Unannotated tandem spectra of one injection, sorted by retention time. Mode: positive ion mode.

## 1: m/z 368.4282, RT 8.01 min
#M/Z;Abund
130.076;62
131.069;12
132.080;11
144.108;159
145.121;25
170.041;11
183.103;22
196.152;12
198.125;916
199.099;146
200.158;56
205.074;34
238.102;17
298.174;12
300.123;1000
301.115;201
312.123;662
313.115;128

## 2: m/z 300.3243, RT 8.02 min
#M/Z;Abund
118.065;11
130.070;1000
131.071;36
132.044;204
133.105;11
169.085;31
170.045;110
171.060;18
255.081;33
272.177;16
280.147;17
281.076;12
283.129;28

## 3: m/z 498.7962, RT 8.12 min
#M/Z;Abund
174.891;68
205.095;128
232.984;148
255.101;992
256.098;618
257.079;392
258.100;68
273.143;44
277.063;347
287.124;278
305.165;96
315.120;145
316.072;78
323.093;60
325.080;44
328.176;44
355.124;177
356.144;46
385.154;109
386.152;343
387.150;61
413.155;1000
414.154;745
415.215;260
455.200;151
456.149;506
479.134;60
480.198;60

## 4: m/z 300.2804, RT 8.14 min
#M/Z;Abund
114.084;23
117.116;22
120.141;12
123.052;12
130.062;1000
131.127;28
132.135;345
141.115;27
170.062;226
171.064;12
179.084;30
198.959;11
201.178;22
242.897;26
254.115;25
255.116;74
256.178;41
263.209;38
270.085;58
272.094;19
280.147;15
283.072;73
284.022;16
287.053;80

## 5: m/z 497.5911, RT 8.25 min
#M/Z;Abund
233.019;180
235.029;133
255.131;575
256.142;95
257.117;172
277.139;85
287.146;1000
289.074;78
305.119;160
325.114;97
327.079;84
328.111;239
385.120;91
386.163;89
387.106;97
413.129;484
414.096;376
429.170;101
436.152;77
447.167;78
453.162;303
454.192;102
455.275;182
465.072;95
478.133;273
479.149;433
480.204;83
481.118;109

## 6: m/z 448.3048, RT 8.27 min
#M/Z;Abund
159.096;63
179.065;51
201.148;69
211.092;106
233.143;72
278.110;58
280.034;87
292.074;137
296.029;154
310.090;326
311.124;119
336.084;54
379.160;126
380.132;60
397.171;367
398.148;423
399.112;96
414.223;64
415.231;336
416.123;856
417.156;295
420.154;82
429.241;205
430.183;1000
431.168;350
432.286;92
433.178;195
434.190;95

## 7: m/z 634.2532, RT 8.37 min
#M/Z;Abund
200.078;39
214.103;307
215.084;37
269.093;93
286.091;45
296.096;70
298.116;376
314.128;205
316.154;100
326.121;121
338.150;36
354.202;193
364.167;215
365.204;48
366.176;74
382.142;1000
383.170;281
384.202;187
385.166;47
400.201;103
464.129;41
471.279;45
494.164;36
598.229;47
601.107;68
602.161;43
615.037;36
616.185;114

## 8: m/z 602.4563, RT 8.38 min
#M/Z;Abund
198.117;76
300.195;129
312.186;70
366.273;111
368.222;235
369.227;85
378.183;170
396.220;109
414.220;175
432.244;1000
433.222;223
470.291;769
471.288;352
472.281;454
473.280;101
482.251;111
501.271;112
502.291;130
516.223;82
528.212;76
534.174;142
546.214;769
547.189;236
566.266;316
567.262;100
583.265;73
584.216;437
585.206;140

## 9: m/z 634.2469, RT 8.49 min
#M/Z;Abund
214.104;113
298.132;250
299.215;69
308.203;70
310.128;72
314.140;224
326.109;100
354.077;73
355.175;68
364.143;150
366.256;110
367.173;71
368.148;113
382.128;1000
383.182;173
384.213;239
464.261;139
571.287;69
578.226;96
584.229;142
598.262;101
601.147;216
602.188;157
603.243;71
614.145;117
615.123;216
616.138;356
617.106;135

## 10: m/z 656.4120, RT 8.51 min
#M/Z;Abund
337.046;253
374.155;427
376.096;92
389.085;85
404.200;189
416.210;136
418.055;1000
419.061;471
420.143;136
422.178;480
423.095;202
483.224;85
586.138;139
587.028;189
588.063;162
589.100;120
593.121;103
611.225;178
619.193;137
620.185;105
624.121;335
625.191;258
625.559;88
636.340;91
637.158;466
638.195;585
639.162;272
640.258;248

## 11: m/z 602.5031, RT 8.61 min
#M/Z;Abund
198.098;108
300.138;128
302.098;88
312.100;90
332.209;81
364.094;63
366.147;103
368.211;379
369.181;86
378.165;352
379.209;63
414.166;77
432.197;1000
433.220;277
434.250;64
470.268;368
471.244;280
472.257;227
473.275;88
501.316;65
534.178;94
546.213;980
547.181;343
548.217;102
566.209;239
567.108;66
584.251;496
585.218;191

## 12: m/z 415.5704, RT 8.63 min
#M/Z;Abund
115.154;29
119.110;1000
120.107;113
127.094;80
133.056;177
145.037;32
147.074;78
151.078;42
165.057;77
179.052;68
196.972;51
201.147;51
211.018;32
219.112;31
246.999;53
251.088;33
277.007;150
278.051;63
279.144;34
295.003;270
296.113;48
355.292;33
371.222;737
372.236;238
379.013;32
388.119;67
397.134;312
398.080;42

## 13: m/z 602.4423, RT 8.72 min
#M/Z;Abund
198.109;186
300.140;120
302.102;103
312.101;113
364.138;99
368.217;480
369.244;93
378.156;244
414.177;206
432.185;1000
433.233;315
470.236;460
471.278;195
472.247;198
498.203;127
501.251;122
502.296;136
516.160;123
528.231;201
534.162;130
546.235;891
547.200;329
548.217;94
566.286;299
567.230;151
583.192;362
584.222;697
585.223;210

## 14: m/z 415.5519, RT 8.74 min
#M/Z;Abund
119.094;1000
133.057;228
147.105;372
151.062;77
161.099;101
165.104;234
179.041;502
191.028;110
197.046;157
203.181;337
221.112;128
246.966;83
258.975;78
277.026;78
279.098;74
295.052;226
318.129;109
346.068;97
353.251;65
363.228;68
371.205;518
372.263;98
373.205;309
381.240;422
388.155;79
389.111;78
397.204;307
399.215;969

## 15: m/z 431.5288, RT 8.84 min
#M/Z;Abund
123.132;28
133.110;66
147.115;86
161.166;58
175.159;35
179.077;461
180.091;57
191.101;192
203.176;279
204.138;41
211.100;306
212.099;64
221.156;43
245.119;29
251.121;41
353.242;53
363.244;50
371.217;103
372.251;23
381.192;159
382.217;59
399.240;496
400.214;117
413.236;161
414.272;47
417.227;1000
418.247;232
419.184;31

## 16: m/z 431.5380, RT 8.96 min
#M/Z;Abund
119.090;41
133.103;63
135.044;26
147.100;128
161.080;96
163.087;46
179.054;416
180.030;50
191.087;114
192.112;35
203.175;199
204.200;33
211.026;322
221.238;69
237.203;30
245.052;38
251.161;34
321.242;28
353.290;45
363.269;58
371.208;112
381.223;120
382.181;58
399.224;560
400.254;124
413.200;166
417.209;1000
418.188;247

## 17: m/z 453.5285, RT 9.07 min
#M/Z;Abund
184.897;25
215.029;26
218.018;78
231.980;78
233.012;49
234.987;52
245.034;119
252.048;37
253.211;39
317.272;25
327.272;25
340.085;36
360.959;30
393.866;45
408.084;64
409.140;33
420.301;35
420.932;34
421.252;27
422.317;39
424.959;27
434.223;85
435.188;57
437.216;53
438.186;1000
439.190;197
440.307;62
446.116;56

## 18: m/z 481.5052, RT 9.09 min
#M/Z;Abund
164.055;16
197.101;20
217.058;106
218.064;29
255.127;47
257.032;36
257.189;16
265.069;22
282.867;15
287.148;732
288.160;144
295.034;19
296.134;21
305.153;972
306.148;146
309.117;54
310.033;18
327.100;16
340.067;22
359.135;63
368.140;19
403.151;217
404.150;24
435.221;17
437.221;1000
438.219;259
439.207;22
453.094;20

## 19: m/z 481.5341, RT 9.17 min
#M/Z;Abund
187.229;32
203.988;18
217.024;96
218.064;23
229.130;19
255.122;28
257.088;67
287.102;676
288.118;116
300.966;18
305.087;756
306.134;200
309.085;46
310.109;42
327.037;26
328.175;26
339.064;21
351.178;18
359.245;24
378.178;19
403.148;178
411.065;17
422.178;24
437.177;1000
438.168;191
439.202;39
453.130;27
464.085;21

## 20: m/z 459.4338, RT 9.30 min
#M/Z;Abund
131.037;149
145.086;124
147.098;131
149.040;162
155.192;88
159.018;103
177.054;208
177.901;66
185.167;100
187.133;268
197.084;258
215.142;501
216.110;107
233.118;1000
234.135;135
247.083;156
265.114;490
345.193;72
381.229;67
409.131;637
410.159;98
423.157;70
426.767;174
427.163;908
428.205;125
429.059;72
441.165;780
442.148;155

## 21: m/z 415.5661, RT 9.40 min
#M/Z;Abund
133.171;33
137.091;28
145.168;43
147.081;222
149.105;32
159.010;31
163.059;36
165.084;204
166.198;26
179.049;277
190.966;39
197.095;124
201.134;55
205.190;46
219.134;176
245.114;57
299.116;26
352.147;43
353.234;50
369.183;256
371.229;518
372.151;96
378.934;33
379.186;115
380.168;41
397.200;1000
398.198;280
399.220;70

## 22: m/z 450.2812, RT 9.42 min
#M/Z;Abund
295.037;34
296.108;43
297.110;14
298.099;33
299.148;11
310.072;1000
311.081;215
312.071;20
324.076;230
325.059;43
336.080;30
337.114;10
338.124;14
348.098;12
350.066;40
351.084;17
352.084;27
353.130;12
362.025;23
418.113;31
422.200;69
423.218;25
432.219;49
433.127;15

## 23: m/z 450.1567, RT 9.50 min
#M/Z;Abund
292.019;24
295.048;44
296.087;67
297.062;14
298.098;43
310.076;1000
311.071;210
312.074;26
324.078;205
325.062;53
326.096;14
334.184;15
338.109;35
349.066;18
350.065;35
351.150;15
352.114;21
362.120;43
363.131;23
416.097;46
417.138;16
418.225;28
422.171;51
423.194;18
430.142;142
431.201;40
432.181;58
436.224;40

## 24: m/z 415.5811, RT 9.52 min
#M/Z;Abund
165.083;272
179.019;333
189.108;120
219.092;134
245.025;219
280.018;227
292.042;214
293.977;137
296.044;847
305.176;112
308.093;233
310.062;251
318.045;120
324.079;173
332.061;247
336.026;140
358.079;297
369.191;288
370.071;220
371.179;809
372.128;129
374.175;214
379.106;118
380.153;126
388.136;847
397.201;1000
398.160;826
399.126;116

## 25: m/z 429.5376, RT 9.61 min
#M/Z;Abund
145.038;19
163.139;30
177.143;18
179.043;135
180.053;16
187.092;19
189.154;22
191.063;70
192.080;22
201.129;24
209.024;24
211.063;95
219.073;26
222.935;17
233.062;22
353.272;16
355.178;27
361.179;16
369.249;113
370.282;35
379.174;35
397.186;373
398.128;95
399.227;17
411.204;18
415.197;1000
416.207;203
417.207;40

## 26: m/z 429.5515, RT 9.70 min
#M/Z;Abund
119.082;32
133.111;52
135.139;42
145.134;34
147.147;64
159.111;32
161.146;40
163.088;48
179.076;400
189.161;43
191.041;195
203.168;173
209.047;52
211.063;296
219.095;53
223.042;37
363.191;60
369.260;140
370.220;56
379.249;56
381.233;224
397.207;353
398.158;113
399.198;235
413.265;101
415.204;1000
416.222;295
417.199;851

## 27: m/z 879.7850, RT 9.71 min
#M/Z;Abund
391.085;61
443.991;45
447.366;21
450.741;55
451.221;1000
452.261;172
517.116;136
527.303;48
528.240;46
598.084;107
664.303;32
665.928;29
682.085;31
683.273;70
690.180;27
692.991;37
709.273;35
743.930;67
760.521;40
768.241;43
769.553;55
778.273;22
799.086;79
820.118;47
829.366;27
844.087;74
860.683;36
861.334;49

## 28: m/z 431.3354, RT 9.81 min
#M/Z;Abund
133.136;29
147.134;54
161.107;48
177.057;22
179.031;326
180.040;45
191.091;95
203.091;159
204.046;25
205.078;21
209.010;31
211.038;177
212.054;31
221.256;43
223.066;29
245.059;33
335.147;21
363.135;45
381.159;281
382.231;38
395.269;20
399.171;224
400.169;33
412.148;31
413.236;132
414.235;45
417.238;1000
418.238;249

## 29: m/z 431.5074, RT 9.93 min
#M/Z;Abund
133.111;49
147.129;65
159.113;25
161.165;43
165.067;21
179.050;251
180.098;21
189.088;25
191.073;134
203.176;309
204.130;49
209.001;36
211.061;250
219.059;25
223.069;26
251.101;21
353.246;37
371.186;23
381.217;213
382.182;80
398.255;35
399.221;302
400.187;61
413.238;157
416.222;72
417.228;1000
418.240;241
419.260;24

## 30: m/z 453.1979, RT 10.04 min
#M/Z;Abund
200.960;13
218.031;253
219.043;44
230.989;12
231.993;45
233.071;123
234.134;20
245.000;66
246.062;13
310.067;34
311.132;33
311.974;38
325.143;20
365.202;12
379.173;15
394.211;17
406.164;80
407.178;14
421.207;122
422.200;39
423.183;21
424.273;17
433.275;18
436.154;125
437.171;20
438.184;1000
439.222;243
440.228;28

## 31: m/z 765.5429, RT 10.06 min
#M/Z;Abund
297.130;933
315.173;339
334.094;116
335.223;311
357.075;115
375.041;122
392.990;159
397.168;146
447.229;138
453.185;297
465.162;248
483.212;517
501.175;255
525.196;179
543.315;236
561.229;159
651.394;301
668.309;115
669.403;256
710.822;182
711.340;140
712.240;143
729.265;662
730.346;254
746.266;312
746.899;413
747.302;1000
748.256;467

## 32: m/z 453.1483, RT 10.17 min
#M/Z;Abund
183.116;15
200.953;17
218.017;239
218.997;19
231.059;23
232.051;56
233.047;167
245.027;137
296.077;23
310.021;44
311.111;83
313.229;250
320.303;27
325.154;35
336.991;15
393.142;67
406.174;133
407.285;20
419.104;15
421.181;141
423.245;27
434.247;18
435.199;40
436.214;787
437.157;46
438.163;1000
439.164;241
440.208;33

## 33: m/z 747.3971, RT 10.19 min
#M/Z;Abund
297.089;119
310.127;115
312.104;95
317.143;112
373.114;92
380.220;803
381.209;158
451.204;238
453.231;1000
454.193;178
465.266;234
483.296;93
493.241;98
499.272;80
525.181;106
543.169;93
559.244;160
677.314;149
683.443;90
685.244;116
686.282;80
701.109;134
713.236;186
727.265;340
728.296;406
729.234;302
730.349;212
737.241;78

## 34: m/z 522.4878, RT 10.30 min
#M/Z;Abund
184.020;1000
185.027;39
256.925;13
271.117;18
287.142;72
288.084;33
339.160;14
381.178;15
409.219;16
443.195;285
444.218;95
453.212;11
477.244;19
478.467;12
502.212;14
503.088;50
504.304;807
505.320;162
506.238;35

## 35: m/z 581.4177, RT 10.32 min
#M/Z;Abund
298.197;79
301.078;1000
302.091;892
303.030;115
317.897;71
337.048;101
338.156;70
339.218;82
349.122;165
375.124;157
465.200;78
469.286;96
475.113;85
481.255;114
483.116;111
510.407;77
524.150;73
530.743;78
535.230;120
537.242;88
546.007;74
549.280;104
561.125;86
562.225;138
563.236;238
564.271;157
564.804;89
565.235;103

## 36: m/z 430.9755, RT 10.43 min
#M/Z;Abund
119.099;48
133.135;89
147.131;85
179.050;349
189.131;51
191.075;190
203.156;295
209.052;57
211.079;301
219.159;47
221.144;35
306.096;55
338.071;52
363.262;48
369.204;95
379.182;37
381.188;266
382.225;45
397.184;279
398.217;91
399.235;225
400.174;161
413.257;197
414.251;50
415.222;652
416.204;170
417.205;1000
418.184;257

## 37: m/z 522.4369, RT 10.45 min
#M/Z;Abund
184.055;254
257.011;12
279.094;12
287.120;69
288.217;28
301.120;12
339.318;12
354.151;12
367.104;20
380.088;11
399.230;13
435.207;15
439.105;14
443.222;188
444.237;67
445.187;17
465.053;11
477.222;11
479.225;14
502.318;11
503.348;36
504.315;1000
505.278;209
506.333;40

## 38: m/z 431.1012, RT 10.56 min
#M/Z;Abund
119.145;41
133.115;48
147.106;66
175.117;55
179.016;285
191.058;223
203.137;265
209.067;59
211.021;248
212.124;49
219.138;50
251.072;42
309.233;47
310.211;212
353.296;37
369.189;74
381.174;257
382.176;38
397.225;199
398.208;60
399.183;243
400.167;138
413.206;173
414.233;41
415.188;692
416.187;180
417.228;1000
418.219;268

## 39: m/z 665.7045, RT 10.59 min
#M/Z;Abund
217.107;149
235.043;467
236.009;124
252.074;204
340.111;78
381.187;177
382.189;131
399.259;82
413.234;1000
414.246;333
417.230;121
431.223;480
432.213;303
450.298;85
475.205;92
552.210;95
553.029;93
597.238;93
608.286;192
615.180;178
616.204;89
633.253;396
634.209;136
646.145;170
647.282;749
648.285;343
649.309;115
663.477;91

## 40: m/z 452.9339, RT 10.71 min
#M/Z;Abund
218.029;490
219.012;34
232.030;85
232.931;153
234.984;45
245.075;54
269.032;75
296.014;44
310.102;60
311.101;88
323.897;26
352.021;30
373.144;52
406.118;90
407.172;37
409.138;23
419.133;39
421.137;171
422.298;35
423.254;32
433.361;40
434.228;25
436.203;286
437.225;104
438.240;1000
439.212;184
440.252;28
451.147;37

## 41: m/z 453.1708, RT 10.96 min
#M/Z;Abund
212.172;316
218.019;190
218.960;33
232.082;53
233.106;81
241.204;39
244.982;82
267.105;54
282.948;40
310.052;46
311.117;101
351.028;48
359.053;34
363.115;38
370.209;35
394.185;33
396.366;32
406.204;69
407.176;51
421.200;86
424.209;30
433.305;77
436.156;163
436.278;75
437.136;40
438.230;1000
439.217;358
443.165;37

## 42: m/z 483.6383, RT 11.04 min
#M/Z;Abund
139.015;103
201.179;71
217.103;375
251.122;299
277.145;115
286.982;54
291.181;98
303.178;69
305.999;65
314.241;70
337.897;70
353.151;226
355.141;115
371.156;275
372.115;114
439.239;172
440.280;120
447.249;58
448.316;57
451.238;51
457.269;144
462.991;65
463.651;59
465.302;1000
465.532;83
466.273;187
467.389;251
474.992;73

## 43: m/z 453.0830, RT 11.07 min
#M/Z;Abund
169.897;45
212.210;126
218.019;288
231.964;71
233.029;81
234.054;31
239.121;37
244.994;84
283.154;201
284.136;40
310.041;42
311.051;150
325.052;41
327.022;31
379.153;31
406.197;106
407.197;67
408.131;41
421.141;121
422.209;40
433.136;56
434.280;40
435.324;86
436.253;290
437.142;98
438.181;1000
439.188;280
440.124;33

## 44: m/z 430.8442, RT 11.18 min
#M/Z;Abund
135.131;57
147.071;88
175.203;59
179.031;355
180.058;47
191.025;239
197.078;54
203.175;249
209.000;59
211.034;233
219.123;67
311.264;188
312.298;71
369.199;83
381.237;137
382.328;81
397.184;197
398.219;83
399.249;263
400.141;79
411.234;78
412.457;47
413.182;150
414.307;60
415.195;691
416.274;203
417.244;1000
418.216;151

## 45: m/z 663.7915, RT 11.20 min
#M/Z;Abund
217.000;25
336.139;43
381.155;29
399.083;20
407.219;32
413.232;93
425.192;51
431.192;108
495.216;28
543.335;1000
544.363;305
545.307;62
546.379;33
549.304;89
550.204;33
551.312;64
583.335;53
605.329;22
606.368;20
607.273;69
608.310;29
615.118;33
615.294;50
629.346;41
643.975;32
644.192;20
645.220;33
647.247;333

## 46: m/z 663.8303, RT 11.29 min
#M/Z;Abund
197.084;83
211.052;137
309.116;88
336.115;211
381.138;236
399.217;327
413.211;438
431.233;605
440.209;80
495.233;267
531.423;83
543.323;1000
544.359;228
545.283;93
549.242;827
550.066;82
551.265;318
552.222;228
564.167;103
583.264;96
607.322;543
608.319;182
615.164;305
629.254;87
644.341;171
645.180;130
646.230;127
647.265;730

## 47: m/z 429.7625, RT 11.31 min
#M/Z;Abund
133.109;39
147.090;44
179.068;160
190.997;107
203.166;91
210.984;88
223.027;60
290.838;40
297.255;39
311.273;1000
312.278;287
358.257;31
369.131;61
370.203;46
371.201;35
379.272;43
382.288;32
394.301;41
397.185;126
398.254;43
399.151;98
410.281;145
411.268;98
412.328;51
413.277;64
415.192;325
416.132;60
417.188;470

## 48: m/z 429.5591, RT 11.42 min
#M/Z;Abund
163.083;54
179.046;350
191.057;159
201.124;65
203.137;173
208.981;95
211.082;193
251.068;90
285.160;71
303.023;49
309.269;83
311.283;1000
312.226;183
323.033;49
353.267;54
363.276;86
369.257;163
381.207;165
393.279;67
397.183;320
398.116;78
399.160;204
410.248;109
411.159;123
413.304;120
415.201;512
416.187;130
417.212;693

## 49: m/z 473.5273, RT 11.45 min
#M/Z;Abund
175.061;158
199.155;357
247.209;159
303.147;168
347.045;413
349.305;380
372.178;169
381.110;126
382.898;131
385.272;212
386.991;230
387.252;116
405.187;217
410.084;158
415.206;144
425.977;211
427.238;272
431.200;159
432.055;203
433.093;148
436.803;242
440.162;206
450.328;255
454.338;1000
455.261;944
455.485;264
456.386;136
457.085;167

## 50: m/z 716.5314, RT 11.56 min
#M/Z;Abund
214.099;54
241.105;31
269.043;36
286.177;41
298.082;89
299.195;36
314.142;127
317.164;48
326.190;81
332.191;43
344.131;43
354.191;110
364.200;63
366.227;50
382.197;1000
383.179;173
384.241;134
385.180;29
400.194;597
401.195;129
602.278;32
642.278;29
652.339;54
653.270;36
670.311;259
671.354;68
698.354;291
699.315;134

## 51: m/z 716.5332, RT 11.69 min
#M/Z;Abund
241.010;39
243.133;38
269.176;49
298.069;50
299.141;90
314.101;106
317.211;44
326.081;143
332.196;38
345.156;38
354.208;103
364.121;64
366.081;42
382.173;1000
383.202;252
384.211;176
400.152;460
401.155;83
546.318;38
575.420;47
607.835;40
670.381;225
671.132;58
671.375;170
697.307;51
698.374;265
699.293;196
700.382;51

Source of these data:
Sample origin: Fungi
Acquired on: amaZon X
Preparation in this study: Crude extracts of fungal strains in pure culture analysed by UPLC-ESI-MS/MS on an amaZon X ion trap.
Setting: root endosphere isolate
Material: crude extract of pure fungal culture
Method: UPLC-ESI-MS/MS, amaZon X
Title: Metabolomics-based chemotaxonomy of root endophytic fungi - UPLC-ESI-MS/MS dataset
